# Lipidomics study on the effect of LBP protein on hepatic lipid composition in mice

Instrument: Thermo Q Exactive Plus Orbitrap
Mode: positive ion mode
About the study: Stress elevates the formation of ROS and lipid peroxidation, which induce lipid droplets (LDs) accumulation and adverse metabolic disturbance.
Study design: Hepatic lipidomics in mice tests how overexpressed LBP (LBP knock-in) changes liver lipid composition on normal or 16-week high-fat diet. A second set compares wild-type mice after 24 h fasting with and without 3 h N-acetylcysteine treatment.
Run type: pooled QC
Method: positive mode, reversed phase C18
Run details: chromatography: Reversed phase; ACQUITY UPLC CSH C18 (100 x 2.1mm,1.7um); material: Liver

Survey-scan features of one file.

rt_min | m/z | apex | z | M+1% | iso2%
15.24 | 1019.7201 | 4.4e5 | - | - | -
15.26 | 971.7143 | 3.0e6 | 1 | 73 | 27
15.26 | 838.6955 | 2.4e6 | - | - | -
15.26 | 630.6216 | 1.3e6 | 1 | 51 | -
15.28 | 1016.7743 | 1.5e6 | 1 | 81 | 35
15.28 | 845.6655 | 1.2e6 | - | - | -
15.31 | 604.6056 | 2.8e6 | 1 | 49 | -
15.31 | 897.7546 | 2.4e6 | 1 | 57 | 18
15.31 | 522.5631 | 1.1e6 | - | - | -
15.31 | 1419.9340 | 7.6e5 | 1 | 74 | 51
15.33 | 1491.0113 | 5.7e6 | 1 | 99 | -
15.33 | 920.8280 | 2.9e6 | 1 | 53 | 18
15.33 | 623.5065 | 2.5e6 | 1 | 47 | -
15.33 | 1414.9805 | 2.0e6 | 1 | 98 | 46
15.33 | 921.6973 | 1.9e6 | 1 | 63 | 22
15.33 | 1495.9630 | 1.5e6 | 1 | 90 | -
15.33 | 886.7521 | 1.0e6 | - | - | -
15.33 | 871.6812 | 1.0e6 | - | - | -
15.33 | 547.4742 | 6.7e5 | 1 | 37 | -
15.33 | 1397.9529 | 5.2e5 | 1 | 92 | 55
15.35 | 573.4899 | 1.2e7 | 1 | 41 | -
15.35 | 1000.8039 | 9.3e6 | 1 | 60 | 19
15.35 | 1042.8536 | 1.8e6 | 1 | 54 | 23
15.35 | 942.8132 | 1.5e6 | - | - | -
15.35 | 1056.8696 | 1.4e6 | 1 | 81 | -
15.35 | 980.7599 | 1.2e6 | 1 | 71 | -
15.35 | 1026.8205 | 1.1e6 | 1 | 67 | -
15.35 | 882.7777 | 6.3e5 | - | - | -
15.35 | 1014.8061 | 6.3e5 | - | - | -
15.35 | 1013.7995 | 5.5e5 | - | - | -
15.35 | 958.8507 | 5.5e5 | - | - | -
15.35 | 945.8310 | 4.8e5 | - | - | -
15.37 | 1445.9496 | 7.5e6 | 1 | 91 | 44
15.37 | 1423.9683 | 7.2e6 | 1 | 85 | 43
15.37 | 940.7426 | 6.5e6 | 1 | 66 | -
15.37 | 788.6794 | 5.9e6 | 1 | 51 | -
15.37 | 998.7901 | 4.8e6 | 1 | 99 | -
15.37 | 369.3529 | 3.9e6 | 1 | 25 | -
15.37 | 914.7832 | 3.2e6 | 1 | 72 | -
15.37 | 866.7801 | 1.6e6 | 1 | 53 | -
15.37 | 249.1859 | 9.6e5 | - | - | -
15.37 | 680.6015 | 9.3e5 | - | - | -
15.37 | 883.7810 | 7.8e5 | - | - | -
15.37 | 696.6536 | 7.7e5 | - | - | -
15.37 | 1156.8937 | 5.6e5 | 1 | 107 | -
15.37 | 963.7323 | 5.3e5 | 1 | 96 | -
15.39 | 892.7986 | 9.6e6 | 1 | 61 | 21
15.39 | 857.7629 | 9.8e5 | 1 | 83 | -
15.39 | 875.7728 | 5.6e5 | 1 | 87 | -
15.39 | 690.7882 | 5.1e5 | - | - | -
15.39 | 603.5378 | 4.8e5 | - | - | -
15.39 | 962.8805 | 4.4e5 | - | - | -
15.39 | 976.8924 | 4.1e5 | 1 | 77 | -
15.39 | 551.5055 | 4.0e5 | - | - | -
15.41 | 908.7946 | 8.7e6 | 1 | 71 | 24
15.41 | 882.7360 | 7.7e6 | 1 | 62 | 35
15.41 | 891.7298 | 7.1e6 | - | - | -
15.41 | 864.7109 | 5.8e6 | 1 | 61 | -
15.41 | 852.8042 | 1.4e6 | 1 | 71 | -
15.41 | 826.6952 | 1.1e6 | 1 | 69 | -
15.41 | 946.8428 | 1.0e6 | 1 | 73 | -
15.41 | 708.6524 | 8.9e5 | - | - | -
15.41 | 878.8208 | 6.9e5 | 1 | 65 | -
15.41 | 926.7926 | 4.7e5 | - | - | -
15.41 | 925.7908 | 4.2e5 | - | - | -
15.41 | 987.8285 | 3.8e5 | - | - | -
15.43 | 814.6950 | 1.1e7 | 1 | 64 | -
15.43 | 1496.0424 | 7.1e6 | 1 | 51 | 21
15.43 | 934.8092 | 3.0e6 | 1 | 71 | -
15.43 | 617.5165 | 2.2e6 | 1 | 41 | -
15.43 | 337.2747 | 2.1e6 | 1 | 21 | -
15.43 | 366.7469 | 2.1e6 | 2 | 51 | -
15.43 | 366.9977 | 1.9e6 | - | - | -
15.43 | 1551.1056 | 1.4e6 | 1 | 98 | 50
15.43 | 1012.8383 | 1.2e6 | 1 | 66 | -
15.43 | 1487.9368 | 1.0e6 | 1 | 98 | -
15.43 | 1468.2304 | 1.0e6 | - | - | -
15.43 | 850.5024 | 9.8e5 | - | - | -
15.43 | 366.7617 | 9.2e5 | 2 | 48 | -
15.43 | 1537.0879 | 8.6e5 | 1 | 92 | 48
15.43 | 367.0125 | 8.1e5 | - | - | -
15.43 | 362.4907 | 6.4e5 | - | - | -
15.43 | 851.4895 | 5.8e5 | - | - | -
15.43 | 362.7419 | 5.0e5 | - | - | -
15.43 | 784.5862 | 4.9e5 | - | - | -
15.43 | 962.7795 | 4.8e5 | 1 | 72 | -
15.43 | 1571.0585 | 4.3e5 | - | - | -
15.43 | 780.5572 | 4.2e5 | - | - | -
15.43 | 367.5004 | 3.7e5 | - | - | -
15.45 | 936.7634 | 1.6e6 | - | - | -
15.45 | 301.5468 | 1.2e6 | - | - | -
15.45 | 712.6479 | 1.2e6 | 1 | 59 | -
15.45 | 880.8358 | 9.6e5 | - | - | -
15.45 | 833.4760 | 6.8e5 | - | - | -
15.45 | 734.6689 | 4.9e5 | - | - | -
15.45 | 235.9367 | 4.1e5 | - | - | -
15.47 | 738.6636 | 1.1e7 | 1 | 46 | 12
15.47 | 1020.8053 | 6.7e6 | 1 | 75 | 26
15.47 | 912.7677 | 5.2e6 | 1 | 61 | -
15.47 | 776.6794 | 2.2e6 | 1 | 59 | -
15.47 | 1019.7895 | 2.0e6 | - | - | -
15.47 | 774.7364 | 1.3e6 | 1 | 60 | -
15.47 | 1062.8528 | 1.3e6 | - | - | -
15.47 | 634.5437 | 1.2e6 | - | - | -
15.47 | 577.5213 | 1.2e6 | 1 | 53 | -
15.47 | 1022.8786 | 1.0e6 | 1 | 73 | -
15.47 | 1077.8727 | 9.5e5 | - | - | -
15.47 | 758.5724 | 9.5e5 | - | - | -
15.47 | 760.5874 | 9.5e5 | 1 | 46 | -
15.47 | 782.5724 | 8.3e5 | 1 | 48 | -
15.47 | 597.4912 | 8.0e5 | - | - | -
15.47 | 858.7212 | 7.5e5 | 1 | 61 | -
15.47 | 248.1899 | 6.3e5 | - | - | -
15.47 | 786.6043 | 6.2e5 | 1 | 56 | -
15.47 | 1503.9015 | 5.1e5 | - | - | -
15.47 | 666.5854 | 4.4e5 | - | - | -
15.47 | 245.1393 | 4.3e5 | - | - | -
15.47 | 928.7423 | 3.8e5 | - | - | -
15.47 | 756.7261 | 3.8e5 | - | - | -
15.49 | 878.7268 | 4.3e6 | 1 | 73 | -
15.49 | 966.8139 | 3.6e6 | 1 | 74 | -
15.49 | 636.6683 | 1.9e6 | 1 | 39 | -
15.49 | 965.7997 | 1.8e6 | - | - | -
15.49 | 964.7971 | 1.5e6 | - | - | -
15.49 | 1008.8627 | 1.4e6 | 1 | 76 | -
15.49 | 906.7787 | 1.0e6 | 1 | 57 | -
15.49 | 997.7305 | 8.2e5 | 1 | 86 | -
15.49 | 722.6691 | 7.9e5 | - | - | -
15.49 | 810.6036 | 6.2e5 | - | - | -
15.49 | 932.7857 | 4.6e5 | - | - | -
15.51 | 808.7054 | 2.8e6 | 1 | 43 | -
15.51 | 937.7695 | 9.3e5 | - | - | -
15.51 | 1026.8544 | 6.7e5 | 1 | 70 | -
15.51 | 881.8394 | 4.8e5 | - | - | -
15.51 | 353.2698 | 4.4e5 | - | - | -
15.51 | 217.1079 | 4.2e5 | - | - | -
15.53 | 625.5220 | 1.2e7 | 1 | 42 | 9
15.53 | 1475.9980 | 7.8e6 | 1 | 87 | 40
15.53 | 1497.9782 | 6.4e6 | 1 | 95 | 58
15.53 | 1517.0268 | 2.9e6 | 1 | 101 | -
15.53 | 914.7265 | 2.3e6 | 1 | 66 | -
15.53 | 904.7422 | 2.1e6 | 1 | 70 | -
15.53 | 834.7207 | 2.1e6 | 1 | 58 | 29
15.53 | 798.6788 | 1.9e6 | 1 | 63 | 20
15.53 | 647.5065 | 1.2e6 | 1 | 41 | 21
15.53 | 1521.0544 | 9.8e5 | 1 | 64 | -
15.53 | 769.6352 | 7.9e5 | 1 | 53 | -
15.53 | 874.7887 | 7.4e5 | 1 | 47 | -
15.53 | 806.5723 | 6.9e5 | - | - | -
15.53 | 820.7331 | 6.9e5 | - | - | -
15.53 | 1521.9681 | 6.6e5 | 1 | 98 | -
15.53 | 834.7594 | 4.8e5 | - | - | -
15.53 | 848.7723 | 4.6e5 | - | - | -
15.53 | 937.8128 | 4.1e5 | - | - | -
15.55 | 678.6790 | 2.9e6 | 1 | 49 | -
15.55 | 896.7603 | 1.8e6 | - | - | -
15.55 | 800.7514 | 1.4e6 | 1 | 67 | -
15.55 | 660.6681 | 1.0e6 | - | - | -
15.57 | 966.7586 | 9.7e6 | 1 | 61 | -
15.57 | 282.3257 | 1.8e6 | - | - | -
15.57 | 282.5754 | 1.7e6 | - | - | -
15.57 | 282.0759 | 1.6e6 | - | - | -
15.57 | 934.7534 | 1.5e6 | 1 | 64 | -
15.57 | 885.7403 | 1.5e6 | - | - | -
15.57 | 1018.7908 | 1.5e6 | - | - | -
15.57 | 910.7490 | 1.1e6 | 1 | 68 | -
15.57 | 282.5853 | 9.1e5 | - | - | -
15.57 | 227.1286 | 4.0e5 | - | - | -
15.59 | 1156.3428 | 5.1e6 | 1 | 100 | 99
15.59 | 533.5288 | 3.7e6 | 1 | 37 | -
15.59 | 1155.3326 | 3.1e6 | - | - | -
15.59 | 872.6861 | 1.9e6 | - | - | -
15.59 | 921.6974 | 1.8e6 | 1 | 76 | -
15.59 | 1456.0140 | 1.0e6 | 1 | 46 | -
15.59 | 1171.3471 | 8.8e5 | 1 | 60 | -
15.59 | 1170.3474 | 6.4e5 | - | - | -
15.59 | 887.6562 | 5.1e5 | - | - | -
15.59 | 587.5056 | 4.5e5 | - | - | -
15.59 | 314.2784 | 4.0e5 | - | - | -
15.59 | 1543.0433 | 3.7e5 | - | - | -
15.61 | 802.6949 | 1.8e6 | 1 | 47 | -
15.61 | 895.6849 | 1.7e6 | 1 | 62 | -
15.61 | 828.7106 | 1.6e6 | - | - | -
15.61 | 824.7729 | 7.9e5 | - | - | -
15.61 | 838.7498 | 6.4e5 | 1 | 58 | -
15.61 | 901.8078 | 5.7e5 | - | - | -
15.61 | 887.7951 | 5.3e5 | - | - | -
15.61 | 876.8034 | 5.3e5 | - | - | -
15.61 | 603.5358 | 4.6e5 | - | - | -
15.61 | 937.6716 | 4.6e5 | - | - | -
15.63 | 897.6976 | 8.8e6 | 1 | 65 | -
15.63 | 947.7143 | 2.4e6 | 1 | 93 | -
15.63 | 845.6681 | 1.9e6 | 1 | 54 | -
15.63 | 795.6513 | 1.3e6 | 1 | 69 | -
15.63 | 913.6707 | 1.3e6 | 1 | 68 | -
15.63 | 297.2435 | 1.3e6 | - | - | -
15.63 | 867.7828 | 5.7e5 | - | - | -
15.63 | 1523.9905 | 5.1e5 | 1 | 92 | 58
15.63 | 853.7136 | 4.7e5 | - | - | -
15.63 | 837.6394 | 4.1e5 | - | - | -
